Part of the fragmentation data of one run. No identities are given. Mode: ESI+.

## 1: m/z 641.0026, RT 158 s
602.022;10000 / 456.002;1913 / 583.032;1355 / 474.093;1158 / 475.161;1125 / 603.046;1125 / 186.072;1104 / 216.049;994 / 601.972;994 / 504.904;831 / 623.116;809 / 477.987;710 / 617.955;634 / 238.061;601

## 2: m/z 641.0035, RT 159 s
602.023;10000 / 582.014;2634 / 110.072;1495 / 641.003;1272 / 470.963;1005 / 630.995;971 / 419.044;960 / 603.036;915 / 602.460;870 / 227.149;848 / 441.114;692 / 395.005;670 / 623.965;670 / 539.010;648

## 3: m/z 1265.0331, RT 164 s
644.007;10000 / 645.019;3713 / 272.103;1664 / 922.765;1458 / 454.999;1417 / 622.040;1334 / 780.667;1169 / 585.916;1142 / 948.130;1086 / 423.876;991 / 1097.996;991 / 95.899;908 / 311.146;853 / 646.032;784

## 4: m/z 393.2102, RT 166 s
393.210;10000 / 312.975;2198 / 300.986;1967 / 190.990;1924 / 289.977;1903 / 192.106;1881 / 309.145;1860 / 171.953;1692 / 259.097;1649 / 287.989;1649 / 290.969;1565 / 151.080;1543 / 188.904;1522 / 314.214;1522

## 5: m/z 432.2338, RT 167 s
144.102;10000 / 248.120;1257 / 144.136;1227 / 301.208;1213 / 293.179;1078 / 112.007;1063 / 147.086;1048 / 314.768;1048 / 258.087;973 / 218.093;943 / 311.098;943 / 357.011;869 / 235.153;839 / 345.146;839

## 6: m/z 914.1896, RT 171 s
293.170;10000 / 291.145;1656 / 644.004;1082 / 294.218;900 / 294.173;809 / 293.290;749 / 385.087;742 / 163.009;635 / 294.193;620 / 205.028;613 / 292.114;598 / 659.964;590 / 295.181;552 / 220.932;492

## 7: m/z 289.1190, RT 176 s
144.081;10000 / 146.045;1925 / 145.083;1626 / 201.072;1509 / 118.052;1495 / 184.879;1261 / 202.986;1093 / 287.185;988 / 217.050;949 / 138.983;780 / 183.085;650 / 146.162;481

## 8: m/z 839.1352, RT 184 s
218.118;10000 / 644.011;1047 / 219.123;1040 / 728.772;689 / 228.051;553 / 622.079;533 / 504.386;475 / 513.067;462 / 622.043;462 / 282.042;429 / 310.172;423 / 423.007;397 / 439.245;390 / 484.753;370

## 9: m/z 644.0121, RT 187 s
602.025;10000 / 644.007;5044 / 639.981;2225 / 602.988;2058 / 518.021;2012 / 561.992;2012 / 520.002;1890 / 637.975;1875 / 371.172;1738 / 294.996;1677 / 245.954;1661 / 540.005;1631 / 282.904;1586 / 412.950;1586

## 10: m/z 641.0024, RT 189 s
602.025;10000 / 603.021;1387 / 641.001;1289 / 620.977;641 / 393.970;576 / 292.963;565 / 381.211;495 / 518.020;495 / 354.938;446 / 519.044;430 / 455.989;413 / 477.991;408 / 303.103;392 / 413.262;364

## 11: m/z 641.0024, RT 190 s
602.024;10000 / 603.041;2085 / 518.007;1390 / 562.001;820 / 540.988;757 / 601.970;582 / 130.083;532 / 231.100;507 / 463.208;482 / 178.893;470 / 604.028;470 / 637.962;426 / 598.542;413 / 180.057;407

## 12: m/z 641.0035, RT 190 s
602.021;10000 / 641.001;2123 / 603.019;1403 / 308.995;833 / 328.130;761 / 421.070;745 / 542.013;705 / 448.743;665 / 489.682;657 / 622.006;609 / 454.009;545 / 582.019;545 / 516.920;537 / 428.673;529

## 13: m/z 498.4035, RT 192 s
453.343;10000 / 435.333;3223 / 209.163;3171 / 210.148;3005 / 454.346;2861 / 336.224;1514 / 326.278;1210 / 100.110;1079 / 228.159;1000 / 436.329;961 / 211.153;914 / 192.138;724 / 227.195;717 / 456.353;684

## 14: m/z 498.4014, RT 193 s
453.343;10000 / 210.150;6616 / 435.340;2125 / 209.165;2107 / 226.197;1830 / 336.221;1340 / 227.171;1284 / 199.211;1192 / 252.063;961 / 453.549;906 / 298.850;897 / 435.293;878 / 343.330;869 / 326.286;850

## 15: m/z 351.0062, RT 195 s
349.119;10000 / 279.981;3135 / 250.069;2686 / 331.955;2356 / 240.065;2316 / 158.115;2295 / 256.074;2213 / 264.918;2172 / 331.665;1803 / 250.934;1578 / 120.080;1558 / 172.098;1434 / 212.067;1394 / 104.059;1353

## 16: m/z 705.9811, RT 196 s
644.014;10000 / 602.025;2822 / 645.017;2642 / 705.981;2014 / 603.039;1218 / 291.054;1158 / 179.069;1134 / 331.901;1074 / 641.967;893 / 499.037;869 / 386.828;833 / 489.041;820 / 547.938;796 / 602.980;784

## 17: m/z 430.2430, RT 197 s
216.122;10000 / 159.062;1564 / 217.129;1137 / 115.034;524 / 123.113;512 / 160.069;512 / 430.243;455 / 99.043;451 / 124.056;394 / 330.090;370 / 115.055;366 / 288.811;366 / 102.092;362 / 357.049;349

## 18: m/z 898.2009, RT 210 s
277.180;10000 / 644.009;2878 / 278.181;2622 / 278.141;1539 / 218.116;713 / 275.158;659 / 280.154;522 / 700.092;517 / 883.083;484 / 217.181;452 / 278.109;441 / 551.665;441 / 279.143;435 / 894.243;435

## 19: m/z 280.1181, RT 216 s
178.049;10000 / 192.067;6006 / 234.119;1381 / 193.074;1335 / 201.059;1122 / 151.040;931 / 213.034;741 / 108.035;629 / 161.139;595 / 180.060;573 / 167.050;326

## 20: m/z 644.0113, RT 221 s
602.022;10000 / 644.007;5542 / 603.034;3267 / 266.244;1959 / 448.192;1458 / 398.925;1440 / 446.240;1440 / 541.999;1423 / 536.962;1323 / 213.116;1290 / 630.984;1290 / 257.939;1172 / 329.851;1156 / 415.978;1156

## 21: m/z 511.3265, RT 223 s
133.082;10000 / 177.115;5713 / 146.095;5654 / 155.101;2407 / 303.976;2172 / 324.908;1820 / 168.000;1801 / 297.920;1742 / 492.272;1742 / 502.245;1664 / 283.188;1625 / 233.071;1605 / 494.290;1586 / 178.123;1566

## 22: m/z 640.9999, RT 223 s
602.025;10000 / 641.004;1327 / 540.005;1162 / 602.082;1080 / 517.994;1016 / 638.007;970 / 582.027;942 / 155.104;915 / 619.970;887 / 540.993;842 / 239.072;723 / 387.036;714 / 603.021;714 / 584.024;659

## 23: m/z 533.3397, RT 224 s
133.085;10000 / 177.110;4534 / 221.144;2390 / 131.068;1849 / 375.205;1245 / 124.078;1035 / 178.116;943 / 146.094;934 / 159.083;934 / 270.036;897 / 289.114;851 / 469.150;833 / 523.260;833 / 117.056;824

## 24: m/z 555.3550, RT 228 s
133.085;10000 / 177.113;5430 / 175.093;2021 / 468.815;1617 / 220.933;1587 / 161.042;1539 / 188.095;1447 / 146.112;1400 / 497.099;1384 / 282.903;1368 / 246.059;1306 / 134.076;1244 / 158.115;1244 / 102.066;1182

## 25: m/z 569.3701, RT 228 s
133.083;10000 / 131.069;2903 / 177.111;2366 / 102.067;2087 / 181.030;1968 / 415.109;1849 / 418.955;1790 / 186.087;1689 / 355.151;1689 / 134.092;1591 / 475.995;1471 / 152.945;1451 / 368.097;1451 / 529.336;1411

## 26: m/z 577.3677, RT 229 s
133.084;10000 / 177.115;3184 / 168.104;1598 / 161.120;1547 / 166.088;1484 / 134.089;1383 / 218.097;1295 / 283.127;1283 / 353.223;1271 / 283.174;1157 / 454.940;1157 / 239.155;1144 / 400.831;1119 / 451.131;1044

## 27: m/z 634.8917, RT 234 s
133.087;10000 / 177.111;4771 / 155.099;1979 / 289.005;1788 / 443.995;1437 / 113.052;1342 / 327.195;1342 / 169.960;1315 / 353.221;1315 / 180.884;1260 / 410.464;1260 / 290.888;1206 / 532.882;1165 / 460.836;1125

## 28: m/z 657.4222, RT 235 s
133.084;10000 / 177.112;3181 / 284.140;2375 / 500.804;2107 / 510.117;1653 / 413.852;1570 / 546.304;1570 / 428.969;1509 / 272.873;1467 / 178.111;1447 / 270.839;1405 / 332.789;1322 / 474.228;1281 / 446.968;1260

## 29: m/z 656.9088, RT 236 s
133.087;10000 / 177.111;5283 / 155.097;3904 / 282.919;1837 / 294.220;1626 / 131.066;1608 / 113.059;1555 / 550.772;1501 / 134.090;1449 / 309.190;1255 / 471.258;1255 / 254.843;1219 / 262.866;1219 / 226.955;1183

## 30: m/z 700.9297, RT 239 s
644.011;10000 / 133.091;2289 / 618.825;1042 / 221.132;906 / 298.171;876 / 641.001;876 / 632.162;867 / 180.095;847 / 177.112;837 / 654.929;828 / 222.876;818 / 532.010;789 / 508.421;779 / 433.128;711

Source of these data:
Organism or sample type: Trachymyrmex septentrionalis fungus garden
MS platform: maXis
Preparation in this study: Fungus gardens extracted with dichloromethane:methanol 2:1; UltiMate 3000 UPLC, Kinetex C18 1.7 um 50x2.1 mm column, maXis Q-TOF, ESI positive.
Sample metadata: extract: dichloromethane-methanol 2:1; method: reverse phase C18, ESI positive, maXis Q-TOF; latitude and longitude as deposited: 33.08 N, 81.77 W; material: fungus garden
Dataset: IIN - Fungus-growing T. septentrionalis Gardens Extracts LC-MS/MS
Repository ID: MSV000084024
